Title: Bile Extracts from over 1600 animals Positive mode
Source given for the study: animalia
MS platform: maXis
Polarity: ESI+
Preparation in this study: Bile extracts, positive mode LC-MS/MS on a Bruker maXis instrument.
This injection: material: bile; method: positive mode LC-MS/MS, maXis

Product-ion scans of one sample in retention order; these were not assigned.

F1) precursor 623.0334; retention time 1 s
(125.991 49)
(204.972 33)
(245.936 41)
(269.938 57)
(287.946 53)
(289.943 80)
(290.926 45)
(291.941 37)
(329.956 38)
(331.952 110)
(333.945 41)
(351.957 72)
(352.943 34)
(353.955 56)
(373.967 37)
(391.973 33)
(393.971 220)
(395.967 41)
(413.977 159)
(415.971 157)
(416.957 42)
(455.986 206)
(457.982 70)
(475.994 231)
(477.990 441)
(478.990 49)
(540.006 999)
(541.011 118)
(558.015 361)
(559.017 37)
(623.031 873)

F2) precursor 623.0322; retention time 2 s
(125.989 38)
(245.938 45)
(269.937 55)
(287.944 42)
(289.940 66)
(290.925 42)
(291.938 49)
(292.923 39)
(311.941 45)
(329.962 42)
(331.953 139)
(333.952 35)
(351.958 81)
(353.957 47)
(373.963 52)
(391.974 40)
(393.970 230)
(395.963 52)
(413.974 152)
(414.967 34)
(415.973 151)
(416.955 34)
(455.989 232)
(457.984 72)
(475.994 237)
(477.991 391)
(478.983 46)
(540.006 999)
(541.009 135)
(558.017 339)
(559.018 48)
(623.031 975)

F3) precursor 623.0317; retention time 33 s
(204.973 36)
(269.937 36)
(287.947 51)
(289.943 71)
(291.937 43)
(311.947 35)
(329.956 50)
(331.952 108)
(351.961 81)
(353.954 45)
(373.961 45)
(393.969 238)
(395.966 37)
(413.977 112)
(415.973 137)
(455.987 179)
(457.982 63)
(475.993 211)
(477.989 376)
(478.982 43)
(540.006 999)
(541.011 111)
(558.018 323)
(559.020 46)
(623.030 892)

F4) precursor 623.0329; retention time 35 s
(269.940 39)
(287.947 38)
(289.945 85)
(290.925 53)
(291.937 41)
(309.951 34)
(311.948 37)
(329.955 46)
(331.955 130)
(333.950 34)
(351.957 112)
(353.956 70)
(373.965 53)
(393.970 243)
(395.965 38)
(413.977 160)
(415.970 165)
(416.958 36)
(455.984 210)
(457.982 75)
(475.994 237)
(477.989 376)
(478.987 51)
(540.005 999)
(541.004 111)
(558.018 339)
(559.020 54)
(623.031 958)

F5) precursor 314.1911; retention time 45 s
(110.069 72)
(116.067 54)
(126.065 48)
(129.105 103)
(132.106 62)
(144.076 101)
(147.111 214)
(147.134 51)
(169.055 47)
(171.154 71)
(173.128 56)
(175.116 52)
(179.047 47)
(180.089 99)
(185.157 112)
(186.111 48)
(187.104 54)
(197.103 73)
(197.132 57)
(209.121 52)
(224.090 60)
(226.152 110)
(227.086 66)
(229.166 46)
(244.166 999)
(245.142 99)
(245.173 165)
(246.139 81)
(251.087 48)
(253.114 47)
(260.036 48)
(273.138 47)
(279.140 52)
(285.159 72)
(290.118 87)
(301.153 53)

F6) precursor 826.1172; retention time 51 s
(146.059 43)
(147.063 27)
(159.093 31)
(187.975 22)
(188.036 51)
(188.070 600)
(189.072 50)
(205.095 117)
(248.977 21)
(469.120 22)
(539.989 29)
(621.923 78)
(622.029 999)
(622.927 42)
(622.974 23)
(623.040 104)
(624.034 33)
(645.031 29)
(747.009 24)

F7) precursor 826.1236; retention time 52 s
(146.057 49)
(188.032 33)
(188.071 619)
(189.074 115)
(205.062 20)
(205.096 178)
(206.106 26)
(540.001 26)
(544.167 30)
(558.015 30)
(611.903 20)
(622.026 999)
(623.031 228)
(624.029 33)
(747.007 42)

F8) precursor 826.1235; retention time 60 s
(144.082 26)
(146.061 51)
(159.090 23)
(188.070 581)
(189.074 66)
(205.095 103)
(206.098 28)
(540.008 32)
(622.029 999)
(623.033 133)
(624.021 28)

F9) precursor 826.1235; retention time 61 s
(146.060 46)
(159.089 20)
(188.070 554)
(189.074 78)
(205.096 141)
(539.994 25)
(622.029 999)
(622.964 40)
(623.030 123)
(624.033 25)

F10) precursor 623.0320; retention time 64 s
(125.990 35)
(204.973 37)
(269.938 41)
(287.947 42)
(289.945 69)
(290.929 52)
(291.937 48)
(292.921 36)
(311.942 34)
(329.957 42)
(331.953 133)
(333.950 39)
(351.961 90)
(352.944 39)
(353.957 36)
(373.964 39)
(391.973 33)
(393.971 219)
(395.963 49)
(413.977 157)
(415.972 145)
(455.988 205)
(457.983 67)
(475.995 254)
(477.988 400)
(478.986 56)
(540.006 999)
(541.010 131)
(558.018 358)
(559.017 34)
(623.033 906)

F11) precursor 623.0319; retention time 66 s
(125.990 40)
(247.936 37)
(269.939 48)
(287.946 51)
(289.944 69)
(290.929 42)
(291.938 43)
(309.950 36)
(311.947 40)
(329.957 41)
(331.955 125)
(333.946 43)
(351.960 125)
(352.944 43)
(353.959 51)
(373.963 52)
(391.976 33)
(393.970 239)
(395.968 53)
(411.983 35)
(413.976 145)
(415.970 149)
(416.958 37)
(455.988 197)
(457.980 58)
(475.994 258)
(477.989 408)
(478.989 58)
(540.005 999)
(541.010 104)
(558.017 337)
(559.021 45)
(623.031 863)

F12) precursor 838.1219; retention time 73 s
(144.079 446)
(145.079 52)
(175.036 31)
(189.081 37)
(217.100 341)
(218.102 41)
(250.941 42)
(509.057 35)
(602.030 32)
(621.806 47)
(621.899 56)
(622.025 999)
(623.031 196)
